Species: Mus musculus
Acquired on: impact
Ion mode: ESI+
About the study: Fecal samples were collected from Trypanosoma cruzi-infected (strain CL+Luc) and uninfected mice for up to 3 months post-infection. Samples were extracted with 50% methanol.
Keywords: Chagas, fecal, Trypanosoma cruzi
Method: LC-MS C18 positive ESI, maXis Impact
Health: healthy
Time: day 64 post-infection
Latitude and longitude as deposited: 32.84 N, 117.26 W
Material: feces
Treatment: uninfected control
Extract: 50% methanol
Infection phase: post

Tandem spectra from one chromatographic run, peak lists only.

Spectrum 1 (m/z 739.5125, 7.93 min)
{"peaks": [[86.102, 60], [116.075, 41], [117.096, 8], [120.085, 46], [175.136, 7], [233.168, 23], [234.172, 4], [261.165, 15], [263.142, 100], [264.145, 18], [336.291, 5], [346.278, 16], [347.279, 6], [364.286, 14], [365.289, 4], [376.224, 3], [389.249, 6], [431.366, 5], [438.289, 4], [459.363, 88], [460.364, 32], [461.368, 5], [477.372, 16], [478.374, 5], [624.440, 6], [625.447, 4], [737.486, 41], [737.989, 35]]}

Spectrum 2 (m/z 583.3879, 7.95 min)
{"peaks": [[99.086, 27], [117.061, 23], [117.095, 73], [119.092, 16], [131.074, 23], [145.086, 17], [157.128, 17], [175.135, 49], [255.160, 24], [313.196, 22], [331.177, 36], [331.221, 26], [339.286, 22], [389.216, 37], [390.223, 18], [445.283, 18], [447.256, 53], [487.286, 16], [505.308, 35], [506.298, 18], [528.016, 21], [554.377, 100], [554.873, 65], [555.373, 17], [563.354, 28]]}

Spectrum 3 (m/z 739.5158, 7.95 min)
{"peaks": [[86.101, 55], [108.091, 4], [115.079, 5], [116.075, 35], [117.093, 10], [120.085, 44], [121.087, 4], [157.127, 4], [175.137, 10], [233.168, 22], [234.171, 4], [261.162, 13], [263.141, 85], [264.144, 12], [336.292, 6], [346.276, 17], [364.286, 11], [365.293, 5], [376.225, 5], [447.293, 4], [459.360, 70], [460.363, 20], [477.371, 13], [478.370, 6], [505.336, 5], [624.442, 5], [737.487, 100], [737.987, 76]]}

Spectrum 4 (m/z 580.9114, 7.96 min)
{"peaks": [[81.076, 24], [117.058, 40], [117.096, 100], [175.098, 25], [175.138, 48], [233.140, 18], [233.179, 32], [292.225, 18], [313.205, 19], [331.175, 44], [331.217, 20], [371.237, 18], [389.220, 48], [389.258, 19], [447.255, 75], [505.298, 36], [506.333, 19], [554.377, 80], [554.871, 60], [563.327, 29], [564.337, 19], [577.384, 36], [577.888, 22]]}

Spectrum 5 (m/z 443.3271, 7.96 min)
{"peaks": [[149.100, 14], [151.080, 100], [152.083, 11], [159.123, 5], [163.080, 5], [165.096, 20], [177.092, 8], [189.098, 6], [191.109, 38], [201.167, 6], [205.126, 38], [443.321, 6]]}

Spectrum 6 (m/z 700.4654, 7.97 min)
{"peaks": [[87.049, 29], [99.086, 23], [103.043, 46], [117.096, 89], [131.077, 26], [157.107, 38], [157.126, 45], [158.078, 21], [175.137, 100], [176.143, 31], [186.127, 25], [233.178, 58], [255.156, 26], [313.202, 38], [333.156, 23], [371.244, 48], [389.252, 31], [391.197, 53], [429.283, 24], [447.291, 26], [449.238, 41], [505.339, 25], [507.277, 23], [565.317, 40], [623.362, 51], [624.367, 25], [671.449, 48], [681.407, 60]]}

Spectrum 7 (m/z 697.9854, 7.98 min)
{"peaks": [[81.036, 14], [87.049, 25], [103.044, 29], [108.091, 15], [117.096, 100], [131.075, 15], [137.109, 12], [157.105, 20], [157.128, 33], [175.137, 60], [177.118, 11], [215.150, 15], [233.178, 12], [253.138, 12], [291.218, 21], [331.209, 13], [389.253, 15], [391.205, 12], [447.289, 11], [449.238, 13], [565.320, 19], [623.363, 18], [671.953, 14], [681.407, 34], [693.962, 12], [694.464, 54], [694.963, 14], [695.459, 13]]}

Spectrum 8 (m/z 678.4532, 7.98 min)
{"peaks": [[87.049, 17], [99.084, 34], [103.043, 43], [108.091, 26], [115.081, 34], [117.096, 73], [131.074, 46], [133.091, 18], [137.110, 16], [157.107, 16], [157.127, 41], [175.137, 100], [186.129, 18], [233.176, 40], [255.156, 19], [313.207, 19], [347.172, 26], [389.256, 28], [405.212, 38], [463.257, 32], [487.322, 16], [505.337, 17], [521.292, 27], [579.333, 40], [637.385, 28], [642.429, 32], [675.431, 37], [676.431, 22]]}

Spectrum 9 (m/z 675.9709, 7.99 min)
{"peaks": [[87.049, 22], [99.085, 23], [103.043, 26], [108.090, 23], [115.080, 21], [117.096, 100], [131.073, 16], [133.089, 24], [157.126, 40], [175.137, 60], [191.092, 12], [233.179, 46], [249.134, 13], [255.163, 13], [291.220, 14], [331.207, 24], [347.177, 16], [389.255, 27], [447.304, 12], [463.254, 13], [522.298, 13], [579.337, 19], [580.340, 14], [637.372, 35], [649.921, 23], [672.447, 21], [673.456, 14]]}

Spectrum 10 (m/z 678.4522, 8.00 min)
{"peaks": [[81.035, 17], [87.049, 41], [99.086, 36], [103.044, 62], [108.090, 35], [117.096, 100], [131.077, 20], [157.107, 46], [157.126, 49], [175.137, 72], [186.127, 28], [233.176, 51], [313.204, 33], [347.170, 44], [389.253, 42], [405.215, 32], [429.283, 21], [447.292, 29], [463.251, 35], [505.332, 20], [521.299, 37], [579.333, 37], [580.335, 19], [637.378, 60], [642.927, 26], [649.427, 30], [649.927, 16], [675.420, 18]]}

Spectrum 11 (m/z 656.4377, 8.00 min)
{"peaks": [[81.038, 15], [99.086, 14], [103.045, 38], [108.092, 12], [115.079, 21], [117.095, 100], [137.114, 16], [157.107, 23], [157.125, 17], [172.095, 13], [175.136, 72], [186.128, 27], [233.176, 37], [313.201, 15], [331.209, 21], [361.183, 19], [389.253, 27], [419.235, 24], [447.304, 23], [477.269, 39], [505.350, 13], [535.304, 22], [593.353, 35], [620.422, 23], [620.916, 23], [627.430, 21], [627.909, 16], [651.392, 31]]}

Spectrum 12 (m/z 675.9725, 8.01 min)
{"peaks": [[81.037, 20], [99.087, 18], [103.043, 36], [108.090, 18], [117.095, 100], [133.090, 36], [137.109, 15], [157.122, 19], [175.137, 70], [186.130, 15], [233.178, 39], [234.183, 17], [289.129, 16], [313.199, 14], [347.175, 26], [371.237, 13], [389.257, 18], [390.253, 14], [405.213, 31], [459.281, 16], [463.252, 20], [521.293, 22], [579.340, 16], [580.340, 14], [637.382, 40], [649.441, 31], [649.940, 13], [672.446, 31]]}

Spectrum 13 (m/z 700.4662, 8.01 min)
{"peaks": [[87.048, 24], [99.085, 30], [103.045, 29], [115.078, 19], [117.096, 83], [118.096, 19], [131.076, 25], [157.108, 42], [157.128, 26], [158.075, 19], [175.136, 100], [186.128, 26], [233.176, 40], [255.158, 28], [313.200, 33], [333.151, 35], [389.260, 21], [391.197, 37], [429.295, 19], [447.301, 28], [449.241, 36], [507.282, 30], [565.333, 29], [623.364, 29], [671.448, 41], [671.947, 19], [681.401, 70], [682.412, 27]]}

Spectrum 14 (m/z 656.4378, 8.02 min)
{"peaks": [[81.036, 27], [99.086, 20], [103.044, 64], [115.080, 38], [117.094, 100], [157.109, 35], [157.125, 36], [175.136, 98], [186.126, 27], [205.109, 28], [233.178, 44], [303.141, 20], [313.201, 28], [331.210, 33], [361.183, 45], [371.244, 25], [389.253, 45], [419.231, 55], [429.285, 21], [477.266, 45], [505.339, 26], [535.311, 44], [593.353, 51], [627.420, 37], [627.920, 26], [628.432, 22], [651.392, 68], [652.401, 28]]}

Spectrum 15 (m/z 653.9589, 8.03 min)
{"peaks": [[87.050, 19], [99.086, 24], [103.043, 43], [108.090, 30], [117.096, 100], [147.068, 18], [157.110, 20], [157.125, 32], [175.138, 79], [186.129, 19], [205.107, 19], [233.179, 52], [263.152, 15], [313.201, 33], [331.210, 25], [361.187, 38], [371.241, 17], [389.251, 25], [419.228, 40], [447.291, 21], [477.270, 24], [535.308, 17], [593.353, 32], [627.419, 29], [627.920, 30], [650.447, 40], [651.392, 31], [652.389, 29]]}

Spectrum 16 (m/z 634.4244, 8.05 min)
{"peaks": [[87.049, 36], [99.085, 27], [103.045, 52], [108.092, 30], [115.082, 23], [117.095, 100], [157.107, 47], [157.127, 35], [175.137, 70], [186.126, 24], [215.153, 14], [233.176, 19], [255.162, 29], [313.201, 40], [331.214, 21], [371.240, 17], [375.203, 55], [376.204, 15], [389.256, 30], [433.243, 52], [434.242, 17], [447.291, 21], [491.285, 57], [549.323, 41], [605.411, 42], [605.904, 26], [606.409, 20], [607.370, 50]]}

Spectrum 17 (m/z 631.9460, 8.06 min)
{"peaks": [[87.049, 29], [99.086, 50], [103.044, 74], [108.090, 39], [115.082, 25], [117.096, 100], [157.108, 54], [157.126, 35], [175.136, 90], [186.123, 22], [233.177, 48], [255.160, 26], [291.219, 20], [313.199, 23], [317.162, 21], [331.213, 24], [375.198, 29], [389.252, 54], [390.260, 22], [433.246, 49], [447.293, 29], [491.288, 35], [549.333, 32], [550.333, 22], [605.410, 50], [605.899, 28], [607.367, 62], [628.427, 25]]}

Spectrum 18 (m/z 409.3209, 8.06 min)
{"peaks": [[95.091, 6], [107.090, 7], [119.091, 4], [121.105, 10], [131.094, 3], [133.104, 4], [147.116, 5], [149.137, 8], [151.079, 100], [152.080, 10], [189.090, 3], [191.110, 26], [203.181, 6], [205.125, 9]]}

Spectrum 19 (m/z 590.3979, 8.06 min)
{"peaks": [[117.098, 5], [131.074, 37], [157.107, 6], [157.127, 6], [175.136, 14], [327.181, 8], [343.173, 7], [352.256, 8], [389.261, 6], [403.230, 8], [447.293, 8], [461.270, 6], [505.332, 7], [506.349, 5], [532.689, 9], [545.369, 5], [554.269, 6], [554.374, 100], [554.875, 62], [555.370, 34]]}

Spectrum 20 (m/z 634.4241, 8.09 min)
{"peaks": [[81.036, 18], [99.084, 20], [103.042, 42], [115.078, 20], [117.096, 100], [157.107, 21], [157.127, 19], [161.085, 16], [175.137, 44], [233.176, 37], [255.159, 21], [299.147, 19], [313.205, 25], [317.159, 21], [331.211, 37], [371.244, 37], [375.203, 38], [389.255, 25], [433.241, 51], [447.297, 22], [491.286, 44], [549.328, 35], [550.327, 21], [605.406, 27], [605.910, 43], [606.406, 32], [607.375, 25], [608.370, 26]]}

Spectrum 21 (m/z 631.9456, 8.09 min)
{"peaks": [[81.038, 21], [99.083, 30], [103.045, 30], [115.080, 35], [117.096, 100], [157.125, 33], [161.083, 30], [175.137, 79], [186.127, 27], [233.177, 45], [277.164, 17], [313.198, 19], [317.164, 19], [331.209, 25], [353.231, 18], [371.247, 27], [375.202, 51], [389.249, 45], [433.247, 25], [447.292, 17], [491.290, 32], [549.321, 41], [605.401, 44], [605.898, 27], [607.363, 46], [628.424, 76], [628.925, 18], [629.424, 26]]}

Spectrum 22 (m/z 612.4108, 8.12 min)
{"peaks": [[79.072, 26], [99.085, 27], [108.092, 29], [117.061, 44], [117.096, 87], [131.076, 24], [157.124, 24], [175.137, 63], [184.077, 35], [186.130, 26], [233.178, 45], [313.201, 29], [371.242, 24], [389.219, 73], [389.250, 54], [429.285, 27], [447.251, 53], [447.295, 36], [448.272, 24], [487.329, 24], [505.308, 41], [563.341, 74], [583.396, 100], [583.864, 36], [583.900, 60], [584.404, 37], [609.333, 28], [610.652, 23]]}

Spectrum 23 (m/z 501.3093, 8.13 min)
{"peaks": [[498.364, 8], [499.341, 100], [499.371, 63]]}

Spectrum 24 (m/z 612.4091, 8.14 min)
{"peaks": [[81.035, 20], [103.044, 20], [117.058, 63], [117.095, 100], [157.126, 28], [175.135, 68], [186.128, 22], [233.179, 47], [313.199, 65], [331.175, 30], [331.211, 22], [332.185, 20], [371.205, 24], [371.241, 20], [389.214, 73], [389.250, 43], [447.261, 60], [505.302, 35], [505.330, 42], [506.303, 23], [545.342, 19], [563.344, 69], [564.347, 30], [583.393, 78], [583.898, 67], [603.378, 20], [609.349, 28], [609.399, 21]]}

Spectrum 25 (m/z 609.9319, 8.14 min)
{"peaks": [[87.052, 14], [108.091, 43], [109.107, 17], [115.080, 20], [117.059, 57], [117.096, 100], [157.105, 19], [157.128, 23], [175.138, 66], [215.125, 15], [233.183, 27], [255.163, 17], [313.200, 32], [326.218, 20], [331.211, 18], [389.220, 52], [389.254, 40], [390.223, 16], [447.261, 35], [447.316, 15], [505.292, 39], [563.339, 42], [564.344, 21], [583.390, 51], [583.894, 49], [606.432, 17], [606.909, 19], [607.398, 19]]}

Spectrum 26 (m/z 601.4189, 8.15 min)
{"peaks": [[99.085, 8], [108.089, 4], [115.080, 5], [117.060, 10], [117.096, 16], [157.127, 7], [175.099, 4], [175.138, 11], [233.175, 6], [313.162, 5], [319.198, 25], [320.197, 4], [325.214, 16], [331.178, 4], [331.215, 4], [337.208, 100], [338.210, 17], [339.206, 5], [355.219, 9], [356.219, 6], [371.205, 4], [389.222, 10], [390.217, 5], [447.259, 19], [505.294, 12], [563.341, 16], [599.399, 9], [599.436, 11]]}

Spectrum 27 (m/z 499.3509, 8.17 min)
{"peaks": [[133.088, 10], [135.122, 11], [332.098, 12], [481.324, 28], [496.355, 15], [497.322, 49], [497.363, 100]]}

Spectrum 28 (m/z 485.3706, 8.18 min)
{"peaks": [[321.279, 19], [322.280, 3], [399.333, 5], [400.324, 2], [465.356, 3], [482.260, 9], [482.373, 23], [483.261, 7], [483.381, 100]]}

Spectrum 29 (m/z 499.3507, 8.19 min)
{"peaks": [[481.331, 15], [497.359, 100]]}

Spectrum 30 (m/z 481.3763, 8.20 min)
{"peaks": [[109.105, 8], [165.096, 9], [175.117, 5], [187.077, 5], [321.275, 11], [395.301, 5], [399.328, 13], [451.356, 7], [463.352, 5], [478.299, 5], [479.313, 100]]}

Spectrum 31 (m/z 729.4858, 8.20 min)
{"peaks": [[81.036, 17], [87.050, 28], [99.087, 22], [103.045, 15], [115.079, 22], [117.095, 100], [131.074, 16], [133.089, 13], [137.113, 16], [157.107, 29], [175.136, 83], [186.128, 36], [233.179, 37], [313.201, 29], [331.214, 22], [333.153, 16], [371.245, 18], [389.250, 26], [391.192, 28], [447.293, 30], [449.238, 15], [505.334, 20], [565.318, 19], [623.367, 19], [624.358, 16], [681.405, 26], [700.466, 16], [727.445, 13]]}

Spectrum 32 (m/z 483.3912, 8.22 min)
{"peaks": [[135.120, 3], [194.133, 3], [321.281, 11], [322.277, 3], [395.291, 4], [399.326, 6], [453.370, 9], [454.382, 4], [480.317, 10], [481.259, 13], [481.367, 100]]}

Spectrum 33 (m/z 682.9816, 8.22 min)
{"peaks": [[87.049, 25], [99.085, 27], [103.043, 37], [108.091, 23], [115.082, 15], [117.096, 100], [157.107, 14], [157.127, 19], [175.136, 78], [176.137, 12], [186.129, 26], [205.110, 21], [233.180, 37], [303.145, 14], [313.198, 16], [331.211, 19], [361.187, 27], [389.255, 21], [419.227, 24], [429.294, 15], [447.294, 20], [477.268, 24], [535.310, 21], [593.356, 28], [651.390, 32], [652.408, 13], [656.449, 14], [679.443, 15]]}

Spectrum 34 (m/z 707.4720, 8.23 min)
{"peaks": [[103.044, 30], [115.080, 17], [117.096, 100], [157.108, 20], [157.127, 15], [175.138, 76], [176.141, 18], [186.129, 23], [191.098, 12], [215.149, 12], [233.180, 26], [313.201, 23], [319.182, 13], [331.207, 19], [347.172, 21], [371.248, 16], [389.257, 32], [405.213, 35], [429.273, 14], [447.291, 20], [463.253, 17], [505.334, 24], [521.294, 17], [563.374, 13], [579.342, 21], [637.389, 22], [678.452, 16], [695.419, 32]]}

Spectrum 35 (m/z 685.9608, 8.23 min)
{"peaks": [[87.049, 26], [99.086, 23], [103.043, 47], [117.095, 100], [147.070, 23], [157.109, 27], [157.126, 27], [175.136, 80], [186.128, 41], [205.112, 24], [233.179, 35], [291.221, 23], [313.199, 31], [331.209, 28], [361.186, 41], [371.244, 23], [389.252, 46], [419.226, 29], [447.297, 54], [448.301, 22], [477.269, 55], [505.337, 24], [535.308, 43], [593.347, 58], [594.353, 21], [651.394, 34], [656.438, 24], [656.942, 22]]}

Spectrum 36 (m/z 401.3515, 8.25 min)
{"peaks": [[81.076, 6], [95.091, 8], [97.070, 64], [107.090, 6], [109.069, 100], [109.106, 10], [110.073, 6], [119.090, 6], [121.105, 10], [123.085, 19], [123.121, 8], [133.105, 6], [135.121, 11], [145.106, 7], [147.121, 9], [149.137, 9], [159.121, 7], [161.137, 8], [163.115, 7], [175.152, 6], [177.131, 12], [253.199, 5], [271.208, 7], [281.228, 6], [299.240, 20], [365.322, 11], [383.333, 28], [384.337, 10]]}

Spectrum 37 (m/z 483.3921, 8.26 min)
{"peaks": [[187.041, 4], [321.276, 5], [453.375, 8], [481.269, 11], [481.367, 100]]}

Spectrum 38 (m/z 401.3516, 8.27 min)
{"peaks": [[81.075, 7], [95.090, 8], [97.069, 62], [107.090, 7], [109.069, 100], [109.105, 6], [110.073, 6], [119.090, 4], [121.105, 8], [123.085, 16], [123.121, 6], [133.105, 8], [135.121, 8], [145.105, 5], [147.121, 9], [149.136, 8], [159.121, 6], [161.136, 6], [163.116, 6], [163.152, 4], [175.151, 5], [177.131, 8], [185.136, 4], [271.208, 6], [299.239, 13], [365.323, 7], [383.333, 21], [384.337, 6]]}

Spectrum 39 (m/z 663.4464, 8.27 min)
{"peaks": [[99.085, 33], [103.043, 32], [115.079, 34], [117.096, 84], [157.111, 36], [157.126, 36], [175.137, 100], [186.127, 30], [233.178, 39], [234.183, 23], [313.199, 19], [317.158, 16], [331.210, 28], [375.199, 49], [389.251, 37], [429.285, 19], [433.241, 60], [434.247, 28], [447.295, 29], [487.323, 17], [491.285, 46], [505.333, 26], [549.324, 57], [607.368, 57], [634.429, 45], [634.927, 29], [638.495, 24], [661.457, 32]]}

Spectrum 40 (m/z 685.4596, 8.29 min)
{"peaks": [[81.037, 30], [87.050, 50], [99.086, 32], [103.044, 35], [115.078, 32], [117.096, 100], [131.074, 42], [144.082, 26], [157.107, 51], [157.128, 29], [175.140, 50], [177.119, 59], [186.128, 71], [233.176, 61], [282.282, 25], [313.198, 36], [331.210, 56], [361.186, 51], [389.253, 26], [402.342, 28], [419.225, 46], [447.294, 30], [477.269, 36], [535.318, 69], [593.353, 44], [651.401, 51], [656.445, 30], [683.442, 25]]}

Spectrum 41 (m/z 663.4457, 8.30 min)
{"peaks": [[87.048, 23], [99.083, 27], [103.043, 46], [115.082, 27], [117.095, 100], [133.090, 24], [157.108, 21], [157.126, 33], [175.138, 58], [233.180, 27], [255.161, 18], [313.197, 21], [331.210, 24], [371.242, 19], [375.196, 27], [389.253, 26], [433.241, 32], [447.293, 38], [487.329, 19], [491.287, 26], [492.287, 20], [505.337, 20], [549.326, 34], [607.373, 36], [634.427, 44], [634.929, 30], [660.417, 25], [661.461, 39]]}

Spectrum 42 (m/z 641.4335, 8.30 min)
{"peaks": [[108.089, 41], [115.080, 21], [117.060, 44], [117.093, 100], [131.075, 32], [133.091, 23], [157.107, 49], [175.137, 92], [186.122, 47], [233.181, 63], [313.201, 50], [331.175, 21], [389.217, 41], [389.253, 39], [447.258, 70], [448.251, 25], [505.299, 64], [563.320, 24], [581.383, 28], [581.719, 53], [612.417, 47], [612.909, 21], [621.381, 44], [639.418, 24]]}

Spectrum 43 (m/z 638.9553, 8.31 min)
{"peaks": [[81.037, 17], [108.090, 31], [115.079, 27], [117.059, 38], [117.095, 100], [157.107, 32], [157.126, 20], [175.098, 16], [175.136, 82], [176.139, 21], [186.123, 24], [233.178, 20], [313.202, 21], [331.180, 18], [389.212, 47], [389.255, 29], [447.258, 54], [447.292, 37], [487.314, 19], [505.303, 46], [563.344, 29], [581.376, 17], [612.415, 49], [612.912, 45], [621.388, 44], [635.435, 19], [635.743, 23], [635.931, 18]]}

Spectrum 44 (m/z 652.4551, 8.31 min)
{"peaks": [[87.050, 40], [89.066, 45], [99.086, 33], [103.044, 28], [115.081, 40], [117.097, 99], [133.092, 27], [157.126, 51], [175.136, 100], [337.279, 40], [371.240, 24], [433.246, 28], [447.298, 26], [549.322, 48], [593.387, 33], [596.726, 25], [649.421, 45], [649.472, 48], [649.908, 37], [650.404, 56]]}

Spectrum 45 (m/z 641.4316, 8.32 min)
{"peaks": [[115.082, 21], [117.059, 39], [117.095, 100], [133.089, 26], [157.109, 36], [175.099, 21], [175.138, 86], [186.129, 20], [233.179, 59], [255.159, 29], [313.164, 28], [313.202, 20], [331.179, 27], [371.243, 31], [389.217, 63], [389.252, 61], [390.211, 19], [447.261, 84], [487.322, 20], [505.302, 42], [505.333, 54], [563.335, 49], [563.372, 21], [612.415, 73], [612.923, 83], [613.415, 24], [621.393, 56], [622.399, 18]]}

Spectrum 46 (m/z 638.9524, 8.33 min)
{"peaks": [[81.036, 19], [99.084, 45], [108.091, 28], [115.079, 26], [117.058, 25], [117.095, 100], [133.091, 18], [157.111, 39], [157.124, 51], [175.136, 87], [176.140, 20], [177.118, 20], [186.129, 26], [233.178, 58], [313.201, 39], [331.172, 19], [331.211, 25], [389.217, 46], [389.252, 40], [447.257, 56], [447.294, 36], [505.303, 47], [563.339, 57], [612.414, 68], [612.915, 21], [621.386, 55], [635.403, 39], [635.733, 22]]}

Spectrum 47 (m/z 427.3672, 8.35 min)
{"peaks": [[83.092, 6], [95.091, 4], [107.091, 4], [109.106, 5], [123.119, 3], [135.083, 4], [137.101, 10], [145.107, 5], [149.100, 9], [159.120, 4], [163.115, 10], [165.095, 100], [166.097, 13], [173.137, 3], [177.094, 15], [177.132, 4], [179.108, 3], [185.135, 4], [187.115, 4], [189.130, 4], [191.111, 10], [203.109, 7], [205.125, 21], [217.123, 5], [219.143, 8], [231.143, 5]]}

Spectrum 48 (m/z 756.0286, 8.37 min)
{"peaks": [[87.049, 27], [99.085, 32], [101.101, 19], [103.043, 23], [115.080, 37], [117.095, 97], [147.069, 20], [157.110, 38], [157.126, 52], [175.137, 100], [176.140, 24], [186.126, 35], [233.179, 67], [313.202, 24], [331.214, 25], [333.154, 22], [371.247, 19], [389.248, 29], [391.196, 34], [447.295, 37], [449.239, 30], [505.339, 19], [565.323, 32], [623.356, 24], [681.403, 37], [739.445, 28], [752.502, 44], [753.004, 39]]}

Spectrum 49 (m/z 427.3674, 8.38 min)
{"peaks": [[83.090, 5], [95.090, 6], [109.107, 6], [121.106, 4], [135.088, 4], [137.101, 10], [149.100, 14], [151.080, 5], [163.086, 3], [163.115, 5], [165.094, 100], [166.098, 10], [173.136, 3], [175.116, 6], [177.095, 15], [177.128, 3], [187.117, 5], [189.096, 6], [189.129, 4], [191.110, 11], [203.107, 5], [205.125, 14], [206.130, 4], [247.097, 3]]}

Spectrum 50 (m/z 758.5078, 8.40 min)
{"peaks": [[87.049, 30], [99.086, 33], [103.044, 24], [115.080, 31], [117.096, 100], [157.107, 31], [175.136, 84], [176.139, 15], [186.128, 39], [215.150, 15], [233.179, 41], [255.160, 15], [283.180, 15], [291.219, 17], [313.201, 19], [331.207, 16], [333.155, 27], [389.251, 38], [391.193, 23], [447.293, 34], [449.234, 17], [505.333, 30], [563.373, 16], [565.323, 24], [623.363, 28], [681.402, 27], [682.410, 15], [739.448, 31]]}

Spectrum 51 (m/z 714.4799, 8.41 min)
{"peaks": [[87.050, 36], [99.086, 31], [103.044, 44], [115.080, 28], [117.095, 100], [147.068, 44], [157.107, 81], [175.136, 99], [186.128, 49], [205.111, 24], [233.179, 53], [313.202, 37], [331.211, 42], [361.186, 36], [389.253, 44], [390.253, 24], [419.224, 72], [447.297, 33], [477.269, 43], [505.328, 24], [535.307, 70], [593.352, 66], [651.396, 58], [652.391, 30], [685.459, 24], [709.436, 60], [710.442, 24], [711.435, 26]]}
